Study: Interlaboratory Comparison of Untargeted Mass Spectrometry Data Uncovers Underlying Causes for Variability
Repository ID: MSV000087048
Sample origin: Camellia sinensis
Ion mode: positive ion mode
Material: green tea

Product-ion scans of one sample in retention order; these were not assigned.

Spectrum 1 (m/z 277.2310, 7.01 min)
135.118 999
121.101 762
149.134 588
93.071 584
107.085 468
79.056 343
95.086 324
81.071 256
109.102 238
133.102 227
259.203 159
136.122 158
161.134 140
119.087 139
201.046 134
147.117 127
163.149 118
123.119 117
69.070 111
122.106 107
175.150 106
97.102 105
221.149 104
195.931 102
105.068 98
83.087 96
108.088 94
195.141 92
91.054 91
235.171 89
241.209 89
173.132 84
213.157 84
131.088 72
94.072 68
159.118 67

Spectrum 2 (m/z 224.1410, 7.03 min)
165.055 999
121.065 307
93.071 295
101.950 157
166.060 114
79.051 92
58.066 47
119.049 43
171.057 41
182.961 35
138.974 29
142.976 25
91.054 24
100.114 22
95.010 16
143.119 15
137.968 15
167.061 13
141.946 11
83.087 11
94.074 10
157.065 10
161.126 10
179.126 10

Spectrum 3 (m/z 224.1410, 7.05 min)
165.056 999
121.065 356
93.070 286
101.951 206
166.057 81
79.055 64
138.970 49
100.113 43
122.066 42
60.080 39
94.076 39
119.052 33
58.066 32
144.138 22
99.969 20
143.115 19
143.124 17
141.001 16
114.099 16
137.964 16
147.045 15
182.963 14
183.093 14
167.061 13
179.105 13
120.053 12
121.102 12
141.941 12
141.931 11

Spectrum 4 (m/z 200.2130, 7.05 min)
117.959 999
102.092 693
157.101 543
74.096 501
71.087 426
88.073 409
161.101 388
117.937 387
81.069 376
173.132 309
170.074 296
90.080 296
145.103 284
161.131 284
119.089 255
115.949 250
183.123 238
83.086 234
105.073 225
76.926 223
174.086 221
117.072 196
160.091 196
178.000 196
159.118 194
128.067 188
181.096 188
76.933 177
70.010 175
120.060 171
121.044 163
143.086 163
182.150 163
144.144 161

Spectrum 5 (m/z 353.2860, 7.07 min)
261.221 999
262.224 191
149.133 165
109.100 163
243.211 161
335.257 155
95.086 147
121.102 143
173.135 125
135.117 124
296.297 121
123.117 111
81.071 97
147.118 90
163.148 73
107.084 70
145.102 66
279.236 65
233.228 63
187.147 62
159.118 57
131.086 54
137.132 51
161.131 50
93.072 43
177.166 43
109.109 42
133.106 39
243.228 29
119.086 27
244.223 27
315.161 26
215.178 26
317.252 26
179.143 25
151.152 24

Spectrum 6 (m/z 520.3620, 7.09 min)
184.074 999
104.108 594
502.330 249
481.329 127
503.332 75
185.078 52
105.111 38
482.335 32
258.109 28
86.097 25
337.274 22
504.338 14

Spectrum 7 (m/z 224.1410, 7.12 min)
165.056 999
121.066 312
93.070 298
101.950 169
166.059 88
79.055 82
122.069 55
119.048 52
60.081 44
58.065 31
100.114 26
91.052 25
143.118 25
182.963 23
97.100 23
99.970 20
141.959 19
138.970 18
141.937 16
94.083 16
79.067 14
107.088 13
119.058 13
60.074 12
169.105 12
180.178 12

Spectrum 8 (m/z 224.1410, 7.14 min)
165.055 999
93.071 323
121.065 261
101.950 134
166.059 103
79.055 98
100.116 41
60.080 38
137.964 37
99.972 37
91.057 35
142.978 29
58.064 27
94.076 26
143.117 25
122.071 23
119.055 21
165.096 20
121.105 18
207.033 16
120.056 16
58.072 16
143.958 16
182.963 15
131.091 13
135.117 12
141.933 11
167.059 11
98.961 11
116.107 11

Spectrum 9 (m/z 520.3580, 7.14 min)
184.075 999
104.109 540
502.328 340
481.322 223
184.060 194
185.075 187
479.309 183
481.348 159
259.201 141
503.347 118
373.142 114
479.329 104
343.132 103
398.097 98
396.110 96
502.350 92
481.188 91
293.137 90
397.137 90
396.131 86
483.343 85
109.096 84
480.308 82
86.102 81
57.030 76
476.238 69
159.119 67
176.146 67
107.091 66
123.119 66
219.172 66
281.066 65
337.274 59
211.068 57
293.210 57
440.159 57

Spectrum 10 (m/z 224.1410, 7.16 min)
165.056 999
93.071 446
121.065 395
101.951 170
166.061 154
99.970 57
100.112 56
79.053 55
94.073 39
137.968 37
119.048 37
122.069 33
58.066 28
60.080 26
91.055 25
142.977 20
77.023 19
96.950 17
147.085 16
77.039 16
182.957 15
79.062 15
141.935 14
143.958 13

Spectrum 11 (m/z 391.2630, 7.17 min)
149.025 999
167.033 315
184.077 170
308.092 142
376.207 126
311.132 125
347.080 118
105.071 103
346.183 94
71.084 92
321.165 91
359.258 89
121.027 88
122.106 86
331.169 86
155.115 85
167.105 85
334.204 85
237.107 83
373.247 83
107.088 82
346.141 82
150.029 78
296.028 76
382.205 73
136.058 71
293.070 71
137.138 68
205.097 67
217.168 67
278.205 64
311.044 62
352.986 62

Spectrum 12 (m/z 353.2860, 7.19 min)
261.221 999
262.225 204
243.210 177
135.118 115
149.133 113
173.132 101
109.102 94
95.086 89
123.117 88
121.101 86
163.149 85
81.070 80
159.117 78
335.257 73
187.149 62
145.102 57
147.117 54
131.086 52
107.086 52
161.133 51
233.227 49
279.230 45
137.133 42
133.102 42
177.164 39
93.070 35
244.214 34
119.086 30
67.055 27
201.163 26
263.228 25
175.146 23
105.071 19
136.122 17
336.265 16
174.135 15

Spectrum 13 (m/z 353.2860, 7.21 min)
261.221 999
262.225 227
243.211 206
135.117 127
123.117 108
149.133 105
109.102 102
173.133 102
163.148 97
95.086 91
81.070 83
121.101 80
159.118 78
335.258 76
187.149 72
107.086 68
145.101 64
161.134 58
147.117 55
137.133 47
133.102 45
244.215 44
233.226 43
177.163 42
263.231 40
279.232 37
131.086 37
93.070 34
67.054 32
119.087 28
105.070 22
336.260 22
175.151 22
201.164 20
151.150 18
83.086 17

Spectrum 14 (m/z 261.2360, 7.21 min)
243.212 999
149.134 834
121.102 519
163.146 481
107.085 469
135.116 461
187.149 345
159.118 340
93.070 339
95.085 317
131.086 307
109.103 278
173.135 276
133.100 266
145.101 266
147.118 260
161.132 257
244.215 248
119.088 212
79.055 178
81.070 164
177.161 162
175.148 145
91.054 137
219.175 132
105.069 130
150.137 129
136.932 127
67.055 118
83.087 116
108.088 111
136.120 108
164.153 101
215.177 88
162.136 85
205.084 75

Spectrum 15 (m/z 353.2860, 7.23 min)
261.221 999
315.195 313
187.112 241
262.225 210
243.210 194
173.133 114
95.087 101
81.070 99
123.116 97
149.131 92
119.053 86
135.116 85
163.151 84
121.101 75
161.133 73
145.102 73
316.192 64
335.264 61
174.134 60
279.231 59
187.151 59
109.105 53
159.116 51
147.117 44
133.099 44
107.088 43
269.189 42
122.105 41
105.070 40
296.292 39
137.140 32
103.073 31
93.070 29
177.164 29
131.084 29
137.130 27

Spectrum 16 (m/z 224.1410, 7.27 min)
165.055 999
121.066 306
93.071 291
101.950 177
79.054 85
166.066 59
119.050 57
60.081 53
166.052 48
100.110 35
167.062 32
182.962 27
99.970 26
91.054 22
122.072 20
96.937 15
138.970 14
83.086 14
142.979 13
94.076 13
94.067 13
137.964 13
148.042 12

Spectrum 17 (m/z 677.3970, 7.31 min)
184.075 999
514.783 895
483.340 658
659.374 627
602.769 603
159.088 542
515.348 505
361.111 500
269.108 438
271.209 420
230.165 414
596.207 414
323.218 402
649.424 402
137.061 378
425.270 378
659.426 360
185.076 359
417.209 359
541.395 359
479.314 353
557.334 353
349.231 329
464.755 329
241.145 323
343.244 323
615.421 323
639.315 323
437.822 317
199.122 311
203.141 311
157.108 305
348.234 305
381.019 305
512.396 305
642.372 305

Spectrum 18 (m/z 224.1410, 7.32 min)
165.055 999
93.070 330
121.066 304
101.951 170
166.060 114
79.055 69
100.112 47
98.960 42
60.082 36
119.050 33
137.965 31
182.959 28
142.976 28
125.065 27
58.066 27
94.075 25
91.056 25
207.029 17
77.039 16
96.938 15
99.971 14
120.055 14
137.134 14
125.095 12

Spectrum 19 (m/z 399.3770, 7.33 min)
296.295 999
297.299 211
283.263 190
284.263 29
298.304 23
296.345 12
105.036 11

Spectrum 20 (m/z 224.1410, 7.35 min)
165.055 999
93.070 303
121.066 294
101.952 235
166.056 67
79.055 65
119.048 55
138.970 46
142.977 42
100.111 33
137.966 33
60.081 24
80.057 22
97.942 19
94.071 19
99.971 19
182.965 18
164.015 15
93.934 13
143.121 13
95.087 11
178.122 11
185.012 11
148.045 11
91.055 10
159.096 10
164.082 10
166.070 10

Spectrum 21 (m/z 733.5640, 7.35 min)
184.076 999
716.447 454
717.401 305
457.316 254
717.450 251
434.146 235
718.521 235
205.197 219
225.117 219
573.359 219
579.228 216
702.430 214
591.766 197
617.294 197
714.456 197
223.149 191
539.391 187
279.161 184
322.273 184
570.436 183
502.655 181
351.259 175
166.118 168

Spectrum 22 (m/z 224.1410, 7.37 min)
165.055 999
93.070 375
121.065 286
79.054 141
101.949 137
166.058 135
119.049 65
100.113 41
142.977 36
141.935 30
165.088 29
91.055 27
58.064 27
137.962 22
99.960 21
95.083 21
60.082 19
143.121 16
99.974 16
182.962 16
120.054 15
138.970 15
94.076 14
122.067 14
137.056 13
184.101 13
137.974 12

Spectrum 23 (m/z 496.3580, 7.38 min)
184.074 999
104.107 525
478.329 255
479.330 76
185.075 72
313.273 44
233.153 35
105.110 32
258.113 20
481.324 19
419.252 15
86.095 13
439.322 11
186.077 10

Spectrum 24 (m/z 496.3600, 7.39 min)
184.074 999
104.108 682
478.329 280
479.332 72
185.077 61
105.111 45
313.273 38
258.111 38
86.096 29
314.274 14
480.336 11

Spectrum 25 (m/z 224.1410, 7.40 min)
165.054 999
121.066 296
93.070 289
101.951 147
166.058 74
100.111 71
79.054 70
119.051 48
137.966 30
182.963 29
138.969 26
94.072 26
83.084 21
58.065 20
99.970 19
143.126 19
77.038 19
143.114 15
183.961 15
97.940 15
105.034 14
142.978 14
137.057 14
183.005 13
165.087 12
60.080 12

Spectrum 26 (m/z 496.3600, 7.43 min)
184.075 999
104.108 704
478.332 279
479.334 108
185.078 70
105.109 27
258.111 24
313.270 24
86.099 24
361.285 21
186.077 18
299.064 15
314.274 15
456.097 14
482.305 14
414.128 14
180.073 13
198.953 13
420.254 13
437.182 13
481.361 13
243.122 13
355.287 13
419.258 12
357.160 12
480.361 11
153.076 11
395.285 11
151.040 11

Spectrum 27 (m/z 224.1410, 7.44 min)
165.055 999
93.070 345
121.066 275
101.951 263
79.054 128
166.059 100
137.965 59
100.113 57
122.070 48
58.065 47
143.958 34
119.051 33
60.080 31
142.976 24
138.974 22
99.968 18
91.058 18
138.962 15
95.085 14
121.097 14
163.077 14
179.037 14

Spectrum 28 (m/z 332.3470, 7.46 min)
240.268 999
91.055 406
241.271 182

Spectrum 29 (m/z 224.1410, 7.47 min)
165.056 999
93.070 324
121.066 286
101.951 144
166.059 142
79.054 100
119.050 41
91.054 32
100.114 31
122.067 28
182.961 26
77.039 24
99.971 23
60.080 22
167.062 22
58.065 21
141.934 17
94.073 17
142.974 17
142.983 16
179.126 13
163.149 13
137.961 13
130.121 12
165.036 12

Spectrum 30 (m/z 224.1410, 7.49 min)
165.055 999
121.065 272
93.070 263
101.952 139
79.055 78
166.063 43
99.971 41
119.051 40
58.065 32
166.050 31
94.075 30
77.040 26
100.115 25
142.977 23
60.081 23
125.073 22
141.934 17
122.072 15
137.965 15
182.963 14
138.971 14
167.050 14
165.030 13
83.087 12
103.053 11
143.117 11
97.101 11

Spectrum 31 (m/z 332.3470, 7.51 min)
240.268 999
91.054 430
241.270 276
291.140 87

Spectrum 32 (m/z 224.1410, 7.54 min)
165.055 999
93.070 388
121.065 248
101.950 191
79.054 90
58.065 62
166.059 62
91.054 55
100.112 43
60.080 33
137.967 31
142.978 29
120.057 22
99.971 21
147.050 16
167.059 16
203.134 14
149.027 14
119.044 13
143.115 12
135.119 12
69.073 12
119.057 12
137.135 12
85.062 11
117.986 11
182.963 11
145.956 11

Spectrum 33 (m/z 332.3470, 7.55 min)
240.269 999
91.055 467
241.266 61
241.277 55
232.157 53
92.058 49

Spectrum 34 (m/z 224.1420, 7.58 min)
165.055 999
93.070 334
121.065 282
101.951 150
166.057 132
79.054 69
122.068 37
119.050 36
58.065 31
100.110 28
141.936 28
142.977 27
60.083 26
77.038 25
94.074 21
91.054 19
137.970 18
99.967 17
182.961 16
99.975 15
207.039 14
121.099 14
184.966 14
67.055 13
138.966 13
99.079 12
138.977 12
125.074 11

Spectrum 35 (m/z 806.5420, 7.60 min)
643.449 999
184.074 877
625.431 787

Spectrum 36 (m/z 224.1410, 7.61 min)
165.055 999
121.065 338
93.070 274
101.950 196
166.060 97
79.055 76
100.112 61
122.070 53
99.970 38
60.081 35
119.052 26
58.067 24
91.056 23
147.044 21
143.960 21
142.978 17
137.965 17
178.132 15
182.962 14
94.072 14
98.961 14
143.120 14
77.040 14
182.972 14

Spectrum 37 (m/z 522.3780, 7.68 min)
184.074 999
104.108 626
504.345 258
185.076 79
505.349 71
105.111 32
86.098 30
258.109 29
339.288 22
481.325 22
445.267 18
506.351 16
461.289 16
340.293 11

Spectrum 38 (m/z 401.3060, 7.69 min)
283.264 999
95.085 185
184.888 180
128.908 179
239.235 161
73.077 154
297.299 154
111.113 149
310.304 146
148.065 142
269.017 137
263.320 132

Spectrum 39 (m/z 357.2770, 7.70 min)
317.207 999
318.206 336
81.070 274
318.220 232
316.196 145
125.100 139
181.114 139
95.086 134
297.248 129
319.223 127
171.112 106
278.158 95
203.170 93
338.278 92
278.011 89
315.196 80
97.099 79
275.222 79
147.119 72
242.070 71
267.131 71
200.073 69
123.048 69
141.131 69
298.298 68
199.073 66
316.935 65
319.167 63
163.142 62

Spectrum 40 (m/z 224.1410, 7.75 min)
165.055 999
121.066 357
93.069 298
101.949 140
79.055 77
166.058 71
58.063 68
99.969 61
100.111 60
60.080 42
119.049 36
91.053 32
143.961 30
142.973 29
179.126 23
120.052 22
143.116 18
103.052 16
81.073 16
137.964 16
94.076 13
183.115 13
98.960 13
184.968 13
178.134 12
178.122 12
122.080 12
181.088 12
182.958 12
138.966 11
195.094 11
60.070 11
168.062 11
141.963 11
